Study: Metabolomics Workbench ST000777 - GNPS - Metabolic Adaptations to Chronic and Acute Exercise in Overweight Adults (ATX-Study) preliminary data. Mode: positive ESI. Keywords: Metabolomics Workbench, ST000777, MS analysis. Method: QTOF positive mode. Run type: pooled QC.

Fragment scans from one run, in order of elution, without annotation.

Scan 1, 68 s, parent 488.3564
productMz: 88.1116; ab: 0.02
productMz: 133.0877; ab: 0.06
productMz: 209.1188; ab: 0.04
productMz: 233.1913; ab: 0.05
productMz: 277.2189; ab: 0.07
productMz: 359.2025; ab: 0.24
productMz: 391.3510; ab: 0.08
productMz: 408.3617; ab: 0.03
productMz: 471.3250; ab: 0.25
productMz: 471.3555; ab: 0.05
productMz: 488.3584; ab: 1.00

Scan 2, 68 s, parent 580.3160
productMz: 88.1142; ab: 0.29
productMz: 301.1427; ab: 0.31
productMz: 302.1443; ab: 0.16
productMz: 520.1376; ab: 0.13
productMz: 580.3211; ab: 1.00

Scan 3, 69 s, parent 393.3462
productMz: 275.1749; ab: 0.03
productMz: 302.1860; ab: 0.03
productMz: 320.2599; ab: 0.03
productMz: 376.2596; ab: 1.00
productMz: 393.3474; ab: 0.25

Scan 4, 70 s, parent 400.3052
productMz: 88.1145; ab: 0.30
productMz: 121.0636; ab: 0.09
productMz: 199.0704; ab: 0.14
productMz: 200.0736; ab: 0.09
productMz: 209.1132; ab: 0.08
productMz: 271.1563; ab: 0.97
productMz: 299.1659; ab: 0.11
productMz: 300.1698; ab: 0.27
productMz: 327.2113; ab: 0.11
productMz: 339.9743; ab: 0.13
productMz: 355.1974; ab: 0.10
productMz: 383.2721; ab: 0.34
productMz: 383.2881; ab: 0.26
productMz: 400.3089; ab: 1.00

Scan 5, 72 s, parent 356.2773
productMz: 59.0642; ab: 0.04
productMz: 165.0895; ab: 0.07
productMz: 227.1269; ab: 1.00
productMz: 283.1701; ab: 0.31
productMz: 311.1743; ab: 0.45
productMz: 320.2651; ab: 0.20
productMz: 356.2825; ab: 0.61

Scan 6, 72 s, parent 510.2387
productMz: 375.1312; ab: 0.17
productMz: 415.1595; ab: 0.07
productMz: 493.2148; ab: 1.00
productMz: 510.2419; ab: 0.18

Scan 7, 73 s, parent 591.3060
productMz: 59.0637; ab: 0.03
productMz: 59.0723; ab: 0.01
productMz: 487.1821; ab: 0.06
productMz: 529.2792; ab: 0.06
productMz: 574.3962; ab: 0.09
productMz: 591.3112; ab: 1.00

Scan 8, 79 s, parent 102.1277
productMz: 58.0681; ab: 0.01
productMz: 60.0474; ab: 0.32
productMz: 60.0842; ab: 0.20
productMz: 102.1293; ab: 1.00

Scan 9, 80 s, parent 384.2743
productMz: 57.0725; ab: 0.10
productMz: 157.9088; ab: 0.04
productMz: 217.9697; ab: 0.17
productMz: 227.1273; ab: 0.13
productMz: 255.1273; ab: 0.23
productMz: 326.2296; ab: 0.05
productMz: 384.2715; ab: 1.00

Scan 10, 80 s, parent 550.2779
productMz: 119.0830; ab: 0.29
productMz: 119.0946; ab: 0.08
productMz: 265.1061; ab: 0.30
productMz: 533.2466; ab: 0.93
productMz: 533.2766; ab: 0.43
productMz: 550.2846; ab: 1.00

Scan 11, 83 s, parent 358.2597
productMz: 152.0665; ab: 0.02
productMz: 221.1116; ab: 0.07
productMz: 253.1416; ab: 0.05
productMz: 256.9657; ab: 0.08
productMz: 309.2048; ab: 0.20
productMz: 341.0678; ab: 0.09
productMz: 341.0907; ab: 1.00
productMz: 358.2555; ab: 0.14

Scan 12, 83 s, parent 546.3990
productMz: 89.0629; ab: 0.03
productMz: 133.0877; ab: 0.05
productMz: 247.2040; ab: 0.04
productMz: 253.1538; ab: 0.04
productMz: 291.2320; ab: 0.06
productMz: 403.2337; ab: 0.12
productMz: 409.1961; ab: 0.05
productMz: 411.1182; ab: 0.06
productMz: 426.1471; ab: 0.07
productMz: 449.3886; ab: 0.05
productMz: 529.1899; ab: 0.14
productMz: 529.2590; ab: 0.11
productMz: 529.3735; ab: 0.30
productMz: 546.3986; ab: 1.00

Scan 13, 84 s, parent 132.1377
productMz: 58.0707; ab: 0.07
productMz: 71.9538; ab: 0.03
productMz: 86.0982; ab: 0.47
productMz: 90.0606; ab: 0.07
productMz: 115.0929; ab: 0.17
productMz: 132.1370; ab: 1.00

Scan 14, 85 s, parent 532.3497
productMz: 89.0609; ab: 0.07
productMz: 389.2650; ab: 0.18
productMz: 391.2642; ab: 0.42
productMz: 408.8264; ab: 0.05
productMz: 435.3646; ab: 0.29
productMz: 435.3867; ab: 0.20
productMz: 452.3898; ab: 0.45
productMz: 532.3483; ab: 1.00

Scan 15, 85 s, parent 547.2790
productMz: 59.0617; ab: 0.15
productMz: 89.0595; ab: 0.02
productMz: 119.0842; ab: 0.05
productMz: 247.2070; ab: 0.03
productMz: 291.2241; ab: 0.09
productMz: 403.2351; ab: 0.10
productMz: 404.2291; ab: 0.07
productMz: 425.1953; ab: 0.14
productMz: 427.0673; ab: 0.04
productMz: 427.1300; ab: 0.14
productMz: 503.0125; ab: 0.08
productMz: 529.3677; ab: 0.12
productMz: 530.3838; ab: 0.35
productMz: 547.2747; ab: 1.00

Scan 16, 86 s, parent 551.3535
productMz: 413.3192; ab: 0.04
productMz: 491.1727; ab: 0.08
productMz: 551.3519; ab: 1.00

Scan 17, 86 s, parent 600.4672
productMz: 88.1137; ab: 0.03
productMz: 415.2450; ab: 0.25
productMz: 583.4378; ab: 0.13
productMz: 600.4641; ab: 1.00

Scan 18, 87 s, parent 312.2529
productMz: 121.0610; ab: 0.21
productMz: 133.0819; ab: 0.06
productMz: 183.0985; ab: 0.35
productMz: 183.1114; ab: 1.00
productMz: 239.1412; ab: 0.44
productMz: 267.1417; ab: 0.08
productMz: 312.2539; ab: 0.68

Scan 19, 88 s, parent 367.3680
productMz: 84.0807; ab: 0.04
productMz: 88.1107; ab: 0.13
productMz: 279.1005; ab: 0.14
productMz: 280.1019; ab: 0.27
productMz: 367.3642; ab: 1.00

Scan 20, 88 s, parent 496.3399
productMz: 104.1119; ab: 0.05
productMz: 184.0724; ab: 0.55
productMz: 478.3304; ab: 0.14
productMz: 496.3434; ab: 1.00

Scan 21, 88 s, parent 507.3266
productMz: 105.0713; ab: 0.21
productMz: 106.0738; ab: 0.20
productMz: 119.0491; ab: 0.05
productMz: 249.1126; ab: 0.10
productMz: 250.1134; ab: 0.06
productMz: 369.1715; ab: 0.07
productMz: 424.2018; ab: 0.07
productMz: 490.2245; ab: 0.58
productMz: 490.2451; ab: 0.39
productMz: 507.3303; ab: 1.00

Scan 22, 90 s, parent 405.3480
productMz: 256.9632; ab: 0.02
productMz: 284.9646; ab: 0.06
productMz: 284.9985; ab: 0.04
productMz: 293.1320; ab: 0.06
productMz: 332.2547; ab: 0.04
productMz: 332.2699; ab: 0.10
productMz: 345.0031; ab: 0.19
productMz: 405.3435; ab: 1.00

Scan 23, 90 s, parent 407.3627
productMz: 155.0071; ab: 0.04
productMz: 207.0299; ab: 0.05
productMz: 259.0750; ab: 0.03
productMz: 286.9772; ab: 0.03
productMz: 334.2672; ab: 0.08
productMz: 334.2821; ab: 0.15
productMz: 347.0405; ab: 0.03
productMz: 407.3604; ab: 1.00

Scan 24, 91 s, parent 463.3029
productMz: 88.1153; ab: 0.05
productMz: 298.9591; ab: 0.03
productMz: 342.9874; ab: 0.03
productMz: 430.0968; ab: 0.06
productMz: 446.0960; ab: 0.05
productMz: 463.3027; ab: 1.00

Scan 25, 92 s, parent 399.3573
productMz: 59.0618; ab: 0.04
productMz: 88.1129; ab: 0.05
productMz: 174.9394; ab: 0.08
productMz: 180.9772; ab: 0.21
productMz: 199.0726; ab: 0.04
productMz: 256.9644; ab: 0.46
productMz: 278.9608; ab: 0.14
productMz: 296.2892; ab: 0.32
productMz: 299.1595; ab: 0.14
productMz: 338.9308; ab: 0.08
productMz: 338.9673; ab: 1.00
productMz: 338.9895; ab: 0.08
productMz: 399.3572; ab: 0.23

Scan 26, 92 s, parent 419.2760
productMz: 298.9444; ab: 0.18
productMz: 358.9658; ab: 0.26
productMz: 419.2721; ab: 1.00

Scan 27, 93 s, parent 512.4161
productMz: 89.0587; ab: 0.01
productMz: 133.0874; ab: 0.05
productMz: 177.0994; ab: 0.01
productMz: 177.1257; ab: 0.01
productMz: 283.1786; ab: 0.03
productMz: 301.2746; ab: 0.01
productMz: 327.2044; ab: 0.24
productMz: 495.3658; ab: 0.09
productMz: 495.3913; ab: 0.11
productMz: 512.4099; ab: 1.00

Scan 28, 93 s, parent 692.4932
productMz: 572.1513; ab: 0.04
productMz: 632.1814; ab: 0.22
productMz: 675.4543; ab: 0.02
productMz: 675.4758; ab: 0.18
productMz: 692.4844; ab: 1.00

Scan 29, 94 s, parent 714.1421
productMz: 595.1064; ab: 0.10
productMz: 610.1469; ab: 0.05
productMz: 654.1013; ab: 0.16
productMz: 654.1193; ab: 0.52
productMz: 654.1488; ab: 0.10
productMz: 714.1411; ab: 1.00

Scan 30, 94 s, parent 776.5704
productMz: 591.3216; ab: 0.04
productMz: 614.1658; ab: 0.10
productMz: 616.1766; ab: 0.22
productMz: 617.1331; ab: 0.05
productMz: 617.1803; ab: 1.00
productMz: 716.2653; ab: 0.11
productMz: 716.2903; ab: 0.05
productMz: 716.3443; ab: 0.03
productMz: 759.5194; ab: 0.04
productMz: 759.5457; ab: 0.10
productMz: 759.5991; ab: 0.04
productMz: 776.5811; ab: 0.58

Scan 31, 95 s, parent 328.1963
productMz: 89.0613; ab: 0.20
productMz: 98.9877; ab: 0.09
productMz: 174.9918; ab: 0.20
productMz: 177.1108; ab: 0.12
productMz: 177.1187; ab: 0.04
productMz: 283.1762; ab: 1.00
productMz: 311.1644; ab: 0.16
productMz: 311.1795; ab: 0.32
productMz: 311.1903; ab: 0.11
productMz: 328.1966; ab: 0.85

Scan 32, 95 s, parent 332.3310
productMz: 58.0707; ab: 0.01
productMz: 88.1105; ab: 0.08
productMz: 91.0557; ab: 0.06
productMz: 98.9879; ab: 0.12
productMz: 149.0703; ab: 0.05
productMz: 240.2692; ab: 0.05
productMz: 271.9430; ab: 0.07
productMz: 332.3336; ab: 1.00

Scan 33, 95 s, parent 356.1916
productMz: 73.0307; ab: 0.09
productMz: 88.1128; ab: 0.05
productMz: 89.0560; ab: 0.05
productMz: 121.0630; ab: 0.08
productMz: 133.0926; ab: 0.21
productMz: 165.0855; ab: 0.13
productMz: 217.8882; ab: 0.15
productMz: 227.1273; ab: 1.00
productMz: 283.1722; ab: 0.13
productMz: 283.1860; ab: 0.04
productMz: 339.2444; ab: 0.33

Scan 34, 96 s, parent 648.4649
productMz: 177.1145; ab: 0.02
productMz: 491.2868; ab: 0.02
productMz: 588.2393; ab: 0.03
productMz: 631.4230; ab: 0.05
productMz: 631.4426; ab: 0.15
productMz: 648.4678; ab: 1.00

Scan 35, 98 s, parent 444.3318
productMz: 130.9319; ab: 0.06
productMz: 315.1785; ab: 0.25
productMz: 427.2800; ab: 0.11
productMz: 427.3007; ab: 0.27
productMz: 427.3236; ab: 0.11
productMz: 444.3368; ab: 1.00

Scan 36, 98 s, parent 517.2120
productMz: 456.9410; ab: 0.04
productMz: 517.2150; ab: 1.00

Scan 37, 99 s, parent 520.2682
productMz: 105.0713; ab: 0.09
productMz: 119.0867; ab: 0.11
productMz: 133.0671; ab: 0.02
productMz: 249.1068; ab: 0.17
productMz: 369.1734; ab: 0.05
productMz: 383.1909; ab: 0.09
productMz: 397.1689; ab: 0.14
productMz: 503.2437; ab: 1.00

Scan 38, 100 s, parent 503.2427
productMz: 105.0682; ab: 0.13
productMz: 119.0873; ab: 0.23
productMz: 133.0605; ab: 0.01
productMz: 249.1039; ab: 0.03
productMz: 262.9865; ab: 0.05
productMz: 320.9803; ab: 0.02
productMz: 338.9663; ab: 0.10
productMz: 383.1837; ab: 0.08
productMz: 405.3609; ab: 0.16
productMz: 406.3561; ab: 0.08
productMz: 420.9766; ab: 0.19
productMz: 423.3853; ab: 0.21
productMz: 486.3495; ab: 0.06
productMz: 503.2437; ab: 1.00

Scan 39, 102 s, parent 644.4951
productMz: 87.0428; ab: 0.01
productMz: 88.1122; ab: 0.09
productMz: 104.1074; ab: 0.01
productMz: 133.0908; ab: 0.02
productMz: 177.1075; ab: 0.02
productMz: 459.2747; ab: 0.07
productMz: 459.2918; ab: 0.08
productMz: 509.1737; ab: 0.05
productMz: 541.2060; ab: 0.02
productMz: 541.2250; ab: 0.04
productMz: 549.2133; ab: 0.08
productMz: 627.2632; ab: 0.32
productMz: 644.4916; ab: 1.00

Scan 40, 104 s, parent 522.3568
productMz: 104.1084; ab: 0.04
productMz: 105.0681; ab: 0.02
productMz: 119.0844; ab: 0.05
productMz: 121.1060; ab: 0.02
productMz: 184.0734; ab: 0.09
productMz: 504.3595; ab: 0.07
productMz: 505.2430; ab: 0.32
productMz: 505.2747; ab: 0.03
productMz: 522.3587; ab: 1.00

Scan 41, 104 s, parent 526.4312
productMz: 100.1142; ab: 0.03
productMz: 133.0851; ab: 0.01
productMz: 177.1208; ab: 0.03
productMz: 327.1919; ab: 0.08
productMz: 341.3092; ab: 0.06
productMz: 466.2393; ab: 0.09
productMz: 509.4100; ab: 0.31
productMz: 526.4311; ab: 1.00

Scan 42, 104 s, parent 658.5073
productMz: 100.1107; ab: 0.01
productMz: 102.1275; ab: 0.01
productMz: 133.0859; ab: 0.04
productMz: 353.2137; ab: 0.04
productMz: 451.2187; ab: 0.07
productMz: 532.3477; ab: 0.03
productMz: 641.4969; ab: 0.11
productMz: 658.5068; ab: 1.00

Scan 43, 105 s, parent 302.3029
productMz: 80.9481; ab: 0.03
productMz: 88.1153; ab: 0.20
productMz: 155.0704; ab: 0.14
productMz: 181.9833; ab: 0.08
productMz: 211.1316; ab: 0.12
productMz: 302.3018; ab: 1.00

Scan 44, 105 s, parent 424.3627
productMz: 57.0749; ab: 0.02
productMz: 89.0628; ab: 0.07
productMz: 98.9844; ab: 0.03
productMz: 100.1157; ab: 0.04
productMz: 109.1036; ab: 0.03
productMz: 133.0873; ab: 0.03
productMz: 155.0103; ab: 0.14
productMz: 214.0095; ab: 0.04
productMz: 239.1463; ab: 0.32
productMz: 253.2489; ab: 0.10
productMz: 364.0749; ab: 0.05
productMz: 407.2543; ab: 0.56
productMz: 407.3379; ab: 0.87
productMz: 424.3677; ab: 1.00

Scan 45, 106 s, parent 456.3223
productMz: 59.0591; ab: 0.07
productMz: 327.2902; ab: 1.00
productMz: 335.9415; ab: 0.51
productMz: 439.2675; ab: 0.97
productMz: 439.2941; ab: 0.77

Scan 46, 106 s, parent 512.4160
productMz: 89.0613; ab: 0.03
productMz: 124.9988; ab: 0.05
productMz: 127.0060; ab: 0.03
productMz: 133.0850; ab: 0.09
productMz: 177.1141; ab: 0.02
productMz: 184.0722; ab: 0.50
productMz: 185.0750; ab: 0.18
productMz: 186.0771; ab: 0.20
productMz: 221.1398; ab: 0.02
productMz: 301.2757; ab: 0.03
productMz: 327.2013; ab: 0.27
productMz: 494.3490; ab: 0.07
productMz: 495.3814; ab: 0.18
productMz: 512.4109; ab: 1.00

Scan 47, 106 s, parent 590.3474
productMz: 74.0944; ab: 0.04
productMz: 88.1131; ab: 0.19
productMz: 327.2941; ab: 0.04
productMz: 510.4438; ab: 0.22
productMz: 530.1329; ab: 0.17
productMz: 532.3209; ab: 0.27
productMz: 532.3528; ab: 0.14
productMz: 590.3452; ab: 1.00

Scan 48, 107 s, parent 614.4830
productMz: 88.1175; ab: 0.04
productMz: 327.2916; ab: 0.08
productMz: 415.2635; ab: 0.04
productMz: 451.2141; ab: 0.14
productMz: 451.2398; ab: 0.04
productMz: 473.2636; ab: 0.25
productMz: 495.1480; ab: 0.05
productMz: 532.3356; ab: 0.70
productMz: 554.3026; ab: 0.05
productMz: 554.3291; ab: 0.06
productMz: 555.1656; ab: 0.43
productMz: 555.2031; ab: 0.04
productMz: 597.4595; ab: 0.34
productMz: 614.4842; ab: 1.00

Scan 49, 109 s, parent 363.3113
productMz: 98.9739; ab: 0.09
productMz: 152.0611; ab: 0.05
productMz: 154.9381; ab: 0.11
productMz: 198.9729; ab: 0.29
productMz: 214.9923; ab: 0.11
productMz: 241.0261; ab: 0.11
productMz: 242.9448; ab: 0.11
productMz: 242.9796; ab: 0.43
productMz: 242.9917; ab: 0.14
productMz: 251.0507; ab: 1.00
productMz: 280.1867; ab: 0.22
productMz: 303.0312; ab: 0.13
productMz: 303.2176; ab: 0.20
productMz: 303.2401; ab: 0.10

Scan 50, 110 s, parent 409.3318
productMz: 151.0770; ab: 0.07
productMz: 165.0916; ab: 0.14
productMz: 177.0873; ab: 0.05
productMz: 179.1051; ab: 0.05
productMz: 191.1096; ab: 0.17
productMz: 193.1184; ab: 0.06
productMz: 205.1239; ab: 0.08
productMz: 233.1637; ab: 0.05
productMz: 279.1960; ab: 0.13
productMz: 293.1981; ab: 0.05
productMz: 307.2242; ab: 0.07
productMz: 319.2184; ab: 0.05
productMz: 321.2386; ab: 0.18
productMz: 409.3267; ab: 1.00

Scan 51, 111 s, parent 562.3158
productMz: 119.0830; ab: 0.27
productMz: 135.0854; ab: 0.02
productMz: 171.1109; ab: 0.04
productMz: 247.0976; ab: 0.03
productMz: 383.1812; ab: 0.16
productMz: 517.2533; ab: 0.74
productMz: 517.2759; ab: 0.07
productMz: 518.2050; ab: 0.14
productMz: 562.3144; ab: 1.00

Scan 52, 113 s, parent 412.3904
productMz: 59.0611; ab: 0.24
productMz: 100.1123; ab: 0.55
productMz: 395.2507; ab: 0.07
productMz: 412.3880; ab: 1.00

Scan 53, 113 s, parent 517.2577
productMz: 119.0890; ab: 0.11
productMz: 456.9437; ab: 0.32
productMz: 458.2866; ab: 1.00
productMz: 517.2510; ab: 0.61

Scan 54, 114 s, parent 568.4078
productMz: 104.1080; ab: 0.02
productMz: 184.0735; ab: 0.12
productMz: 492.3430; ab: 0.07
productMz: 510.3557; ab: 1.00
productMz: 568.4091; ab: 0.16

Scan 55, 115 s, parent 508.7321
productMz: 55.0572; ab: 0.11
productMz: 83.0850; ab: 0.06
productMz: 88.1168; ab: 0.05
productMz: 100.1133; ab: 1.00
productMz: 367.2736; ab: 0.14
productMz: 367.2899; ab: 0.14
productMz: 409.3473; ab: 0.29

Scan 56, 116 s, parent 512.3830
productMz: 86.0976; ab: 0.08
productMz: 104.1078; ab: 0.29
productMz: 105.1109; ab: 0.10
productMz: 125.0031; ab: 0.08
productMz: 166.0628; ab: 0.07
productMz: 184.0731; ab: 1.00
productMz: 185.0768; ab: 0.63
productMz: 186.0790; ab: 0.37
productMz: 327.1964; ab: 0.07
productMz: 327.2850; ab: 0.08
productMz: 494.3495; ab: 0.98
productMz: 510.7367; ab: 0.05

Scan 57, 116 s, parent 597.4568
productMz: 104.1077; ab: 0.03
productMz: 184.0715; ab: 0.10
productMz: 492.3416; ab: 0.10
productMz: 510.3553; ab: 1.00

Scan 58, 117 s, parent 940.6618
productMz: 473.2591; ab: 0.12
productMz: 532.3379; ab: 1.00
productMz: 940.6627; ab: 0.41

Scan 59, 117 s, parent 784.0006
productMz: 104.1082; ab: 0.04
productMz: 492.3296; ab: 0.01
productMz: 492.3536; ab: 0.03
productMz: 499.7892; ab: 0.02
productMz: 510.3494; ab: 0.04
productMz: 510.3693; ab: 0.01
productMz: 529.3250; ab: 0.06
productMz: 532.3259; ab: 0.01
productMz: 783.9999; ab: 1.00

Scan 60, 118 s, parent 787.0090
productMz: 327.2936; ab: 0.04
productMz: 473.2582; ab: 0.23
productMz: 473.2867; ab: 0.02
productMz: 532.3370; ab: 1.00
productMz: 532.3829; ab: 0.05
productMz: 533.3392; ab: 0.04
productMz: 787.0107; ab: 0.38
